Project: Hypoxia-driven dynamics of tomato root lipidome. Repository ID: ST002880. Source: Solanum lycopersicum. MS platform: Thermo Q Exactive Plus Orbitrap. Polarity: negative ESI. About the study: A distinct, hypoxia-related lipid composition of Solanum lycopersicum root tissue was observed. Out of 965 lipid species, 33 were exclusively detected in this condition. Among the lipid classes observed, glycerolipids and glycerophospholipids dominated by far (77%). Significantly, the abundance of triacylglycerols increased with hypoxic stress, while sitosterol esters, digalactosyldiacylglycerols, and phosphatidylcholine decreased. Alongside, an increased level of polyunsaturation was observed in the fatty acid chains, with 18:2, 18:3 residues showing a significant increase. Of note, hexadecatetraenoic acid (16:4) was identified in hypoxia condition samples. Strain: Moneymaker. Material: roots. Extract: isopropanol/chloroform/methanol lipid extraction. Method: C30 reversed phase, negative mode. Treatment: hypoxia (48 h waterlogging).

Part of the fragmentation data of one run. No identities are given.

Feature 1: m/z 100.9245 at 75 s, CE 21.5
65.919 = 1;
100.925 = 100

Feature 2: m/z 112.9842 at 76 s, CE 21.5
68.994 = 100;
112.984 = 10

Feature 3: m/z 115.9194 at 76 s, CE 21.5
69.676 = 5;
99.924 = 11;
115.919 = 100

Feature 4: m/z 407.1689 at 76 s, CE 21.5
68.994 = 8;
112.984 = 100

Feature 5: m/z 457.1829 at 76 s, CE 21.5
61.987 = 100;
69.019 = 10;
69.023 = 38

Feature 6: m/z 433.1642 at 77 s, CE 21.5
91.081 = 6;
130.100 = 7;
259.183 = 7;
324.136 = 8;
334.164 = 11;
335.170 = 100;
395.191 = 58;
433.163 = 21

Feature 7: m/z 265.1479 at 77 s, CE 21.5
96.958 = 1;
265.148 = 100

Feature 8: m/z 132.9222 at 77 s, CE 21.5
100.932 = 6;
115.919 = 100;
116.920 = 4;
132.922 = 21

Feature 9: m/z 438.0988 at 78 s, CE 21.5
88.890 = 6;
99.924 = 35;
100.932 = 23;
115.919 = 62;
116.927 = 21;
144.922 = 92;
155.028 = 7;
171.946 = 10;
197.874 = 7;
227.817 = 7;
320.070 = 9;
331.817 = 7;
352.183 = 7;
358.087 = 21;
393.101 = 100;
393.293 = 8;
404.242 = 6

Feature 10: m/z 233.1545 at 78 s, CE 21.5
68.821 = 2;
70.263 = 19;
97.266 = 3;
191.259 = 2;
233.154 = 100

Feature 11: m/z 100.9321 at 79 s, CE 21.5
58.904 = 1;
100.932 = 100

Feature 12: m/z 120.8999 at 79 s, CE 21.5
70.010 = 100;
100.011 = 8;
105.943 = 9

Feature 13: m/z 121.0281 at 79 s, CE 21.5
53.030 = 2;
69.958 = 22;
121.028 = 100

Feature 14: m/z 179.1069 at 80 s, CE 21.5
179.074 = 1;
179.107 = 100;
179.140 = 1

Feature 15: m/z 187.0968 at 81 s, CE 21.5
50.997 = 4;
97.930 = 5;
98.938 = 12;
99.924 = 15;
113.925 = 24;
116.927 = 6;
125.096 = 42;
141.127 = 8;
142.897 = 7;
142.928 = 5;
159.893 = 7;
187.097 = 100

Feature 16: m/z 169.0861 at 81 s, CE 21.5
113.095 = 7;
125.096 = 100;
134.894 = 8;
169.086 = 38

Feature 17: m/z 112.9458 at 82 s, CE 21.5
68.994 = 100

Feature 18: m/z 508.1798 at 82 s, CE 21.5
68.994 = 8;
112.984 = 100

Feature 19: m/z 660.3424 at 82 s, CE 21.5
265.148 = 100

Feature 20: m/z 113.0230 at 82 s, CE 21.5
68.994 = 100

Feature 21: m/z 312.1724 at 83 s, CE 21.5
75.942 = 4;
109.046 = 3;
146.938 = 3;
162.840 = 4;
171.102 = 18;
172.105 = 15;
190.200 = 4;
294.216 = 22;
295.111 = 4;
306.339 = 3;
312.172 = 100

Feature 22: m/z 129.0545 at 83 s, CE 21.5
65.053 = 28;
70.930 = 78;
70.934 = 100;
129.054 = 34

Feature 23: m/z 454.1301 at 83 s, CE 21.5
61.934 = 14;
66.043 = 15;
86.917 = 14;
99.924 = 90;
100.933 = 18;
115.919 = 43;
144.922 = 80;
144.932 = 14;
154.201 = 16;
231.860 = 14;
252.133 = 18;
409.131 = 100

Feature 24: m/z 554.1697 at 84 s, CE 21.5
100.932 = 11;
115.919 = 28;
158.974 = 100

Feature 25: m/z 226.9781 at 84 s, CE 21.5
68.994 = 6;
112.984 = 100;
125.133 = 6;
186.131 = 5;
225.091 = 5

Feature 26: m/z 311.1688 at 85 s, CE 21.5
139.111 = 6;
171.102 = 40;
183.100 = 1;
185.117 = 3;
201.113 = 9;
275.201 = 4;
293.212 = 14;
311.168 = 100

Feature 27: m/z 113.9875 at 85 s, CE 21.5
68.994 = 100;
69.998 = 91;
97.930 = 13;
113.987 = 14

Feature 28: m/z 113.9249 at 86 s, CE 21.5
54.907 = 2;
68.994 = 43;
69.998 = 39;
97.930 = 8;
113.925 = 100

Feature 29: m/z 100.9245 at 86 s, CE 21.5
99.924 = 45;
100.892 = 1;
100.924 = 87;
100.932 = 100;
100.962 = 1

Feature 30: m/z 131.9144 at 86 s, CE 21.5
99.924 = 31;
100.925 = 3;
100.932 = 5;
115.919 = 100

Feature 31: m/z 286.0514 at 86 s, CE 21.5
69.101 = 100;
99.924 = 12;
115.919 = 15;
116.927 = 15;
173.020 = 5;
242.061 = 11;
260.072 = 46

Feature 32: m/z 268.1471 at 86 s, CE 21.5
77.950 = 4;
180.017 = 3;
225.962 = 3;
268.145 = 100

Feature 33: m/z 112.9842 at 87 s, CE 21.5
68.994 = 100;
112.984 = 11

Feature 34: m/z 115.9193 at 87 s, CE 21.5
99.924 = 10;
115.919 = 100

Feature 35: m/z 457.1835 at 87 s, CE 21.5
61.987 = 100;
265.148 = 5;
394.187 = 4

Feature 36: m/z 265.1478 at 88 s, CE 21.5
96.958 = 1;
265.148 = 100

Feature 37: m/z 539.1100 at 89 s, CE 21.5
68.988 = 93;
68.992 = 100;
69.948 = 7;
99.924 = 14;
115.919 = 24;
116.927 = 30;
119.075 = 8;
144.922 = 27;
145.930 = 26;
254.947 = 25;
271.078 = 9;
316.949 = 10;
348.102 = 9;
352.227 = 7;
381.014 = 8;
463.828 = 9;
494.113 = 41;
539.106 = 15

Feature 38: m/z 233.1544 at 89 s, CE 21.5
62.943 = 1;
137.181 = 1;
233.154 = 100

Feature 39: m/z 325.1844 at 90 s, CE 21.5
50.003 = 2;
76.010 = 2;
127.853 = 2;
146.057 = 2;
171.101 = 7;
175.865 = 3;
233.758 = 2;
325.184 = 100

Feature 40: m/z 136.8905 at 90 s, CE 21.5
93.033 = 13;
93.044 = 5;
136.891 = 100

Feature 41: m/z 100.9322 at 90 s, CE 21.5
69.957 = 6;
100.932 = 100

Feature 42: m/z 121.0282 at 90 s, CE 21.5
70.768 = 19;
81.597 = 3;
100.925 = 4;
121.028 = 100

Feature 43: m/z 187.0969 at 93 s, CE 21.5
97.930 = 8;
98.938 = 9;
99.924 = 18;
113.925 = 27;
125.096 = 38;
142.928 = 7;
143.898 = 7;
158.892 = 5;
159.893 = 5;
187.097 = 100

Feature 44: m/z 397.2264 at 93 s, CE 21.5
54.947 = 3;
115.919 = 3;
167.885 = 2;
185.044 = 3;
195.855 = 2;
209.257 = 2;
246.735 = 3;
335.169 = 3;
337.174 = 13;
397.227 = 100

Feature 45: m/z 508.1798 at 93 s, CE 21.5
68.994 = 8;
112.984 = 100

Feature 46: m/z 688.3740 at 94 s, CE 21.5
69.747 = 6;
293.179 = 100

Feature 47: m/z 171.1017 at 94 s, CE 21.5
104.090 = 5;
115.919 = 14;
127.075 = 15;
171.102 = 100

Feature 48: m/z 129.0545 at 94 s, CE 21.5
78.985 = 74;
85.028 = 79;
121.868 = 100;
129.054 = 81

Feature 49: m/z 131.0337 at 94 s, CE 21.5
85.065 = 10;
87.043 = 20;
99.924 = 100;
100.980 = 7;
113.925 = 76;
131.034 = 13

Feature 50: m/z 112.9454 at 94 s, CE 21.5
68.994 = 100

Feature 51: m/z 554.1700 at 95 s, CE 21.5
100.932 = 12;
115.919 = 28;
158.974 = 100

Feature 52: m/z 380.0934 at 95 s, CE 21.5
60.089 = 27;
100.932 = 35;
115.919 = 79;
116.927 = 91;
144.922 = 66;
167.836 = 30;
178.112 = 29;
334.166 = 80;
335.096 = 100

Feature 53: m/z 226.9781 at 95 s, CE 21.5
68.994 = 10;
112.984 = 100;
151.918 = 5

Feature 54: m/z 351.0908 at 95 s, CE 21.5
96.958 = 11;
99.924 = 33;
131.914 = 100;
212.057 = 8;
318.190 = 7;
351.091 = 21

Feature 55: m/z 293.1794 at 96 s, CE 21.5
96.959 = 1;
293.179 = 100

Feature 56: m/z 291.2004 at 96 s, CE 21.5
79.957 = 1;
291.200 = 100

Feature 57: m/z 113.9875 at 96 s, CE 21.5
68.994 = 100;
69.998 = 85;
97.930 = 34;
113.988 = 17

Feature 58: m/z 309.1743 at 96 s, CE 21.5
53.031 = 2;
98.126 = 2;
121.893 = 2;
124.135 = 2;
155.106 = 5;
171.102 = 7;
185.118 = 5;
199.845 = 2;
209.117 = 4;
258.807 = 2;
265.218 = 3;
291.198 = 13;
309.174 = 100

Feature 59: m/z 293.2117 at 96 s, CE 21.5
96.959 = 100

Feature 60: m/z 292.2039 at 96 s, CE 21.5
69.092 = 1;
79.957 = 2;
240.302 = 1;
292.203 = 100

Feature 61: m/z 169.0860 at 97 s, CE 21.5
71.048 = 10;
80.071 = 9;
125.059 = 10;
125.096 = 100;
169.086 = 27

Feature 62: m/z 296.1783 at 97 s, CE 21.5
101.922 = 2;
171.101 = 2;
172.105 = 3;
200.858 = 3;
203.940 = 2;
249.199 = 2;
278.221 = 6;
296.180 = 100

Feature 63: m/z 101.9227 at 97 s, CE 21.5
69.069 = 7;
69.073 = 22;
99.924 = 100;
101.923 = 35
